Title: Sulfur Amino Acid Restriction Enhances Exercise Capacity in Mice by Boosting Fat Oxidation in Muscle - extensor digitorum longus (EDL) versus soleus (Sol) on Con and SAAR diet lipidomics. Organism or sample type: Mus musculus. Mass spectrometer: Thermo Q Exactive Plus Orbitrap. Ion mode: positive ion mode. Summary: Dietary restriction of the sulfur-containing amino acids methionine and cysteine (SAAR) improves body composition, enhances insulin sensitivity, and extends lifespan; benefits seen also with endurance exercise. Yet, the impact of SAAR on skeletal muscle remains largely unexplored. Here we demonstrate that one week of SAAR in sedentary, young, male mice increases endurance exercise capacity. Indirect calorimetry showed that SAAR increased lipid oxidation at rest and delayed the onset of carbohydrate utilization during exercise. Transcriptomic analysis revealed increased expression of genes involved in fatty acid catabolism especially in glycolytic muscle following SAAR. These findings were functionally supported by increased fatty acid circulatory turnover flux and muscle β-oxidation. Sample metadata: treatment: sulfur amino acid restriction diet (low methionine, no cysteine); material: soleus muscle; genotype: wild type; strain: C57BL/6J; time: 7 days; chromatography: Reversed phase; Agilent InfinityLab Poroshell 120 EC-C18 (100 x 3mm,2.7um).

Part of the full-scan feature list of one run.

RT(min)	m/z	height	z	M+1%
14.53	413.376	3.2e5	-	-
14.55	804.588	3.0e6	1	49
14.55	440.349	2.8e6	1	30
14.55	860.614	2.6e6	1	51
14.55	531.407	2.4e6	1	33
14.55	665.654	2.3e6	1	46
14.55	641.302	1.8e6	1	25
14.55	754.537	1.4e6	1	53
14.55	396.382	1.3e6	1	27
14.55	517.472	1.1e6	1	38
14.55	683.607	9.1e5	1	47
14.55	537.878	8.7e5	1	13
14.55	358.200	8.3e5	1	22
14.55	413.265	8.1e5	-	-
14.55	404.315	6.8e5	1	35
14.55	702.649	6.7e5	1	43
14.55	788.722	6.7e5	1	66
14.55	667.611	6.5e5	1	55
14.55	772.727	6.5e5	-	-
14.55	463.424	6.3e5	1	28
14.55	505.472	6.1e5	1	51
14.55	279.158	5.0e5	-	-
14.55	468.476	4.9e5	1	37
14.55	663.452	4.8e5	1	53
14.55	437.434	4.6e5	-	-
14.55	364.260	4.6e5	-	-
14.55	707.605	4.6e5	1	54
14.55	717.612	4.4e5	-	-
14.55	465.465	4.3e5	-	-
14.55	776.616	4.3e5	-	-
14.55	491.456	4.3e5	-	-
14.55	865.641	4.2e5	-	-
14.55	288.289	4.2e5	-	-
14.55	552.571	4.1e5	1	44
14.55	423.361	4.1e5	-	-
14.55	774.705	3.9e5	1	61
14.55	669.333	3.6e5	-	-
14.55	376.211	3.6e5	-	-
14.55	835.726	3.5e5	-	-
14.55	758.713	3.5e5	-	-
14.55	458.362	3.4e5	-	-
14.55	637.623	3.2e5	-	-
14.55	566.585	3.2e5	-	-
14.55	482.492	3.2e5	1	45
14.57	770.605	2.2e6	1	43
14.57	698.263	1.7e6	1	33
14.57	798.599	1.6e6	1	53
14.57	723.600	1.1e6	1	49
14.57	597.935	8.6e5	-	-
14.57	451.450	7.9e5	1	46
14.57	478.315	7.1e5	1	26
14.57	802.738	4.8e5	1	40
14.57	866.567	4.4e5	-	-
14.57	746.570	4.3e5	-	-
14.57	800.722	4.0e5	1	71
14.57	425.376	3.9e5	-	-
14.57	447.346	3.4e5	-	-
14.57	501.429	3.3e5	-	-
14.57	427.392	3.3e5	-	-
14.57	436.268	3.3e5	-	-
14.57	394.221	3.2e5	-	-
14.60	752.548	1.9e6	-	-
14.60	768.551	9.4e5	1	69
14.62	804.551	8.0e5	1	41
14.62	538.518	7.9e5	1	44
14.62	872.556	6.8e5	-	-
14.62	520.507	6.3e5	1	37
14.64	835.374	2.7e6	-	-
14.64	845.586	8.8e5	2	87
14.64	951.712	5.1e5	1	83
14.67	833.838	2.4e6	1	48
14.67	835.362	1.6e6	1	82
14.67	834.826	1.4e6	1	36
14.67	834.883	3.4e5	-	-
14.69	892.653	5.9e5	1	55
14.71	787.300	4.9e5	-	-
14.71	753.552	3.7e5	-	-
14.73	833.830	2.0e6	1	58
14.73	814.611	8.1e5	-	-
14.73	834.329	3.7e5	-	-
14.76	785.898	5.4e5	1	50
14.78	809.651	8.7e5	-	-
14.78	836.381	5.9e5	-	-
14.78	787.312	3.9e5	1	52
14.78	809.864	3.8e5	-	-
14.78	811.344	3.2e5	-	-
14.80	832.583	2.2e6	1	53
14.80	778.566	5.7e5	-	-
14.80	647.457	5.6e5	1	50
14.80	806.604	5.1e5	1	71
14.80	822.095	3.4e5	-	-
14.83	445.366	1.2e6	1	30
14.83	863.623	3.4e5	-	-
14.85	820.584	2.2e6	1	50
14.85	606.508	4.2e5	1	36
14.85	426.335	3.7e5	-	-
14.87	556.492	7.4e5	1	44
14.87	772.585	6.8e5	1	45
14.87	797.649	5.8e5	-	-
14.87	465.466	5.7e5	-	-
14.87	837.384	3.3e5	1	50
14.90	495.403	1.3e6	1	31
14.90	791.834	8.1e5	1	53
14.90	580.602	4.2e5	1	51
14.92	610.183	3.0e6	1	55
14.92	651.510	5.0e5	-	-
14.92	708.510	4.1e5	1	45
14.94	793.266	8.9e5	1	48
14.94	909.667	7.1e5	1	78
14.94	694.495	6.6e5	1	53
14.94	439.250	6.5e5	-	-
14.94	934.732	6.3e5	1	70
14.94	879.657	6.2e5	1	72
14.97	624.416	7.7e5	1	49
14.97	821.623	7.0e5	-	-
14.97	475.377	4.7e5	1	40
14.99	791.844	9.5e5	-	-
14.99	676.527	6.8e5	1	52
14.99	625.575	5.3e5	1	42
15.01	762.543	2.4e6	1	50
15.01	794.602	2.2e6	-	-
15.01	815.537	1.6e6	-	-
15.01	627.534	7.3e5	1	36
15.01	545.456	4.2e5	1	39
15.03	540.461	1.9e6	1	32
15.03	778.575	7.0e5	1	67
15.03	790.536	6.8e5	1	42
15.03	429.372	6.5e5	-	-
15.06	796.619	3.1e6	1	54
15.06	732.553	4.7e5	-	-
15.06	754.618	3.8e5	1	29
15.08	822.599	7.4e5	1	48
15.08	630.508	5.2e5	1	38
15.08	311.257	4.6e5	-	-
15.08	738.543	3.9e5	1	65
15.10	784.583	1.3e6	1	46
15.10	647.458	1.1e6	1	45
15.10	960.748	1.0e6	1	66
15.10	791.344	6.4e5	1	37
15.10	856.580	3.5e5	-	-
15.13	632.524	1.2e6	1	45
15.13	479.409	8.7e5	1	30
15.13	870.595	7.5e5	1	60
15.13	510.393	5.3e5	1	43
15.13	789.726	4.4e5	1	36
15.13	724.524	3.9e5	1	55
15.13	894.667	3.3e5	1	55
15.15	858.596	2.6e6	1	62
15.15	704.558	2.2e6	1	51
15.15	764.559	1.2e6	1	51
15.15	964.908	3.6e5	-	-
15.17	547.345	2.5e6	1	32
15.17	770.604	1.8e6	1	50
15.17	650.571	7.4e5	1	43
15.17	754.563	7.3e5	-	-
15.17	585.448	4.6e5	1	36
15.17	636.555	4.2e5	-	-
15.17	662.571	4.2e5	1	52
15.20	659.477	1.3e6	1	43
15.20	580.493	8.8e5	1	40
15.20	734.606	3.3e5	1	39
15.22	789.315	5.5e5	-	-
15.22	826.571	5.0e5	1	44
15.22	799.603	3.4e5	2	100
15.22	427.392	3.2e5	-	-
15.24	772.621	2.7e6	1	44
15.24	761.652	1.7e6	1	45
15.24	445.366	8.5e5	1	32
15.24	787.910	5.3e5	1	48
15.24	842.603	3.3e5	1	41
15.27	754.574	1.7e6	1	42
15.27	833.649	8.8e5	1	42
15.27	846.667	6.1e5	1	47
15.29	756.634	9.1e5	1	59
15.29	656.524	8.6e5	1	40
15.29	828.549	6.3e5	1	56
15.29	789.331	4.1e5	1	51
15.29	944.754	3.8e5	-	-
15.29	536.467	3.7e5	1	47
15.29	495.403	3.5e5	-	-
15.31	851.634	1.5e6	1	37
15.31	805.677	9.0e5	1	51
15.31	692.690	8.0e5	1	41
15.31	617.430	4.0e5	1	48
15.31	559.425	3.5e5	-	-
15.31	846.635	3.4e5	-	-
15.33	816.550	1.0e6	1	56
15.33	603.607	6.6e5	1	43
15.33	311.257	5.4e5	-	-
15.33	653.550	3.7e5	1	49
15.33	600.461	3.4e5	-	-
15.33	385.273	3.3e5	-	-
15.36	798.539	2.7e6	1	48
15.36	782.569	2.6e6	1	50
15.36	758.569	1.6e6	1	46
15.36	405.372	1.0e6	1	30
15.36	742.610	9.6e5	1	44
15.36	591.497	5.4e5	1	36
15.36	766.610	3.7e5	1	49
15.38	936.749	2.6e6	1	56
